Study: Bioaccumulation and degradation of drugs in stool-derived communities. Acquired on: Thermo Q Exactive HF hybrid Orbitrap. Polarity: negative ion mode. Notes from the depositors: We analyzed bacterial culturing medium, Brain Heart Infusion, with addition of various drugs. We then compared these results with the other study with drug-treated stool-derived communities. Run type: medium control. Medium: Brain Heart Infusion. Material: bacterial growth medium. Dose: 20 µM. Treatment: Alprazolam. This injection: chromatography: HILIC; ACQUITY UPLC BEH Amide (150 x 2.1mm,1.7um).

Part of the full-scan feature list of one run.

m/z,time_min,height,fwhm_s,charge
265.083,2.25,1.8e5,2,-
443.288,2.25,1.6e5,2,-
154.849,2.25,1.6e5,2,-
132.899,2.25,1.4e5,2,-
139.998,2.25,1.3e5,3,-
136.891,2.25,7.1e5,4,-
215.082,2.25,3.5e5,2,-
183.082,2.25,2.6e5,6,-
114.055,2.25,2.1e5,3,-
226.049,2.25,1.6e5,2,-
328.094,2.26,9.9e5,2,-
200.067,2.26,9.7e5,3,-
221.023,2.26,7.8e5,2,-
238.041,2.26,6.2e5,2,-
170.056,2.26,5.8e5,2,-
362.185,2.26,5.6e5,3,1
299.102,2.26,5.5e5,2,-
423.181,2.26,4.6e5,2,-
330.167,2.26,4.6e5,2,-
290.105,2.26,4.4e5,2,-
334.178,2.26,4.0e5,6,-
239.044,2.26,3.9e5,2,-
425.193,2.26,2.9e5,4,-
309.109,2.26,2.8e5,2,-
159.029,2.26,2.7e5,2,-
428.189,2.26,2.7e5,4,-
247.076,2.26,2.5e5,2,-
217.083,2.26,2.3e5,4,-
285.157,2.26,1.8e5,2,-
193.090,2.26,1.6e5,2,-
451.179,2.26,1.5e5,2,-
322.097,2.26,1.5e5,3,-
286.141,2.27,1.5e6,2,-
252.057,2.27,1.3e6,2,-
245.114,2.27,1.2e6,2,-
369.178,2.27,1.1e6,2,-
207.836,2.27,8.6e5,1,-
205.839,2.27,8.1e5,1,-
379.148,2.27,7.4e5,2,-
247.049,2.27,7.4e5,1,-
215.067,2.27,6.2e5,2,-
231.098,2.27,6.2e5,4,-
527.192,2.27,6.0e5,1,-
366.180,2.27,5.8e5,2,-
167.001,2.27,5.6e5,2,-
257.114,2.27,5.2e5,1,-
488.262,2.27,5.2e5,3,-
152.002,2.27,4.7e5,2,-
407.152,2.27,4.3e5,1,-
254.067,2.27,4.0e5,2,-
228.037,2.27,4.0e5,2,-
320.102,2.27,3.4e5,1,-
449.181,2.27,3.4e5,2,-
112.039,2.27,3.1e5,2,-
212.056,2.27,3.0e5,2,-
322.117,2.27,2.8e5,2,-
462.246,2.27,2.5e5,2,-
491.215,2.27,2.4e5,2,-
495.205,2.27,2.3e5,2,-
221.033,2.27,2.3e5,2,-
229.083,2.27,2.2e5,2,-
247.039,2.27,2.2e5,2,-
199.109,2.27,1.3e5,2,-
355.163,2.27,1.3e5,2,-
421.204,2.27,6.3e5,2,-
466.231,2.27,3.9e5,2,-
192.066,2.27,3.0e5,4,-
102.019,2.27,1.9e5,5,-
105.018,2.27,1.5e5,5,-
117.018,2.28,1.3e6,17,-
314.209,2.28,1.2e6,2,-
68.995,2.28,8.8e5,2,-
457.163,2.28,6.8e5,2,-
253.094,2.28,4.2e5,1,-
95.807,2.28,3.3e5,2,-
350.948,2.28,3.2e5,2,-
95.809,2.28,2.8e5,2,-
415.202,2.28,2.6e5,6,-
94.994,2.28,1.3e5,2,-
130.957,2.29,1.4e6,1,-
445.129,2.29,1.3e6,2,-
238.004,2.29,1.2e6,2,-
279.013,2.29,9.1e5,2,-
184.072,2.29,8.1e5,4,1
120.927,2.29,7.8e5,3,-
360.977,2.29,5.9e5,2,-
240.001,2.29,4.2e5,2,-
116.050,2.29,4.1e5,2,-
316.021,2.29,3.4e5,2,-
249.088,2.29,3.3e5,2,-
236.104,2.29,2.9e5,2,-
196.072,2.29,2.6e5,5,-
362.974,2.29,2.5e5,2,-
444.938,2.29,2.5e5,2,-
222.088,2.29,2.0e5,2,-
204.080,2.29,1.6e5,2,-
406.118,2.29,1.1e6,2,-
490.079,2.29,8.0e5,2,-
241.038,2.29,6.0e5,2,-
551.320,2.29,5.1e5,5,1
451.068,2.29,4.8e5,2,-
165.068,2.29,4.4e5,2,-
210.077,2.29,4.4e5,2,-
208.114,2.29,4.2e5,2,-
405.927,2.29,3.1e5,2,-
292.076,2.29,2.7e5,2,-
321.966,2.29,2.6e5,3,-
62.009,2.29,2.4e5,2,-
407.925,2.29,2.3e5,2,-
62.008,2.29,2.3e5,2,-
163.482,2.29,1.4e5,3,-
71.762,2.29,1.4e5,2,-
417.226,2.30,1.2e6,2,1
454.967,2.30,8.4e5,2,-
499.917,2.30,8.1e5,2,-
535.030,2.30,4.6e5,2,-
238.131,2.30,3.0e5,2,-
551.153,2.30,3.0e5,2,-
325.000,2.30,3.0e5,2,-
538.928,2.30,2.7e5,2,-
501.916,2.30,2.5e5,2,-
375.108,2.30,1.7e5,2,-
585.878,2.30,1.4e5,2,-
312.193,2.30,1.4e5,3,-
164.663,2.30,1.4e5,3,-
291.146,2.31,1.5e6,3,1
397.246,2.31,8.5e5,4,1
242.078,2.31,6.0e5,3,-
431.230,2.31,5.3e5,3,1
583.879,2.31,4.3e5,2,-
288.084,2.31,3.7e5,3,-
342.178,2.31,3.2e5,2,-
543.190,2.31,2.2e5,3,-
300.135,2.31,2.1e5,3,-
384.155,2.31,2.0e5,3,-
388.184,2.31,1.7e5,2,-
667.841,2.31,1.6e5,2,-
344.050,2.31,1.3e5,3,-
144.045,2.31,1.3e5,8,-
410.170,2.31,4.2e5,4,-
337.152,2.31,3.5e5,2,-
214.919,2.31,2.8e5,3,-
288.851,2.31,2.5e5,5,-
211.062,2.31,2.0e5,3,-
245.093,2.31,1.8e5,2,-
202.892,2.31,1.4e5,5,-
363.179,2.32,1.1e6,3,-
291.099,2.32,1.1e6,3,1
247.112,2.32,8.3e5,3,-
381.972,2.32,7.5e5,2,-
409.184,2.32,5.7e5,3,1
298.010,2.32,5.2e5,2,-
632.729,2.32,4.7e5,2,-
465.933,2.32,4.4e5,2,-
633.856,2.32,3.6e5,2,-
716.691,2.32,3.3e5,2,-
549.895,2.32,2.8e5,2,-
153.032,2.32,2.3e5,2,-
345.086,2.32,2.3e5,3,-
375.060,2.32,1.9e5,3,-
131.084,2.32,1.7e5,3,-
383.970,2.32,1.7e5,1,-
622.699,2.32,1.6e5,2,-
464.805,2.33,1.3e6,3,1
548.767,2.33,7.9e5,3,-
425.205,2.33,6.3e5,3,1
170.057,2.33,4.9e5,2,-
550.765,2.33,3.6e5,2,-
262.128,2.33,2.8e5,3,-
439.220,2.33,2.1e5,3,-
634.727,2.33,2.1e5,3,-
279.084,2.33,1.9e5,2,-
383.100,2.33,1.3e5,2,-
197.066,2.34,1.1e6,3,1
243.062,2.34,9.9e5,2,1
293.151,2.34,7.7e5,4,-
200.067,2.34,6.2e5,2,-
429.218,2.34,5.5e5,3,1
224.115,2.34,4.5e5,2,-
370.815,2.34,3.4e5,4,-
176.092,2.34,2.4e5,3,-
372.813,2.34,2.3e5,3,-
211.082,2.34,2.0e5,3,-
538.738,2.34,1.6e5,3,-
243.171,2.34,1.6e5,5,-
456.774,2.34,1.5e5,2,-
202.029,2.34,1.3e5,2,-
332.165,2.34,6.9e5,3,1
310.151,2.34,5.8e5,3,1
364.163,2.34,5.0e5,1,-
491.194,2.34,3.6e5,2,-
468.148,2.34,3.3e5,3,-
196.947,2.34,2.6e5,4,-
454.776,2.34,2.6e5,3,-
311.102,2.35,1.1e6,3,1
333.178,2.35,6.0e5,2,-
287.173,2.35,4.1e5,2,-
395.063,2.35,2.1e5,2,-
498.203,2.35,1.7e5,2,-
130.093,2.35,1.5e5,3,-
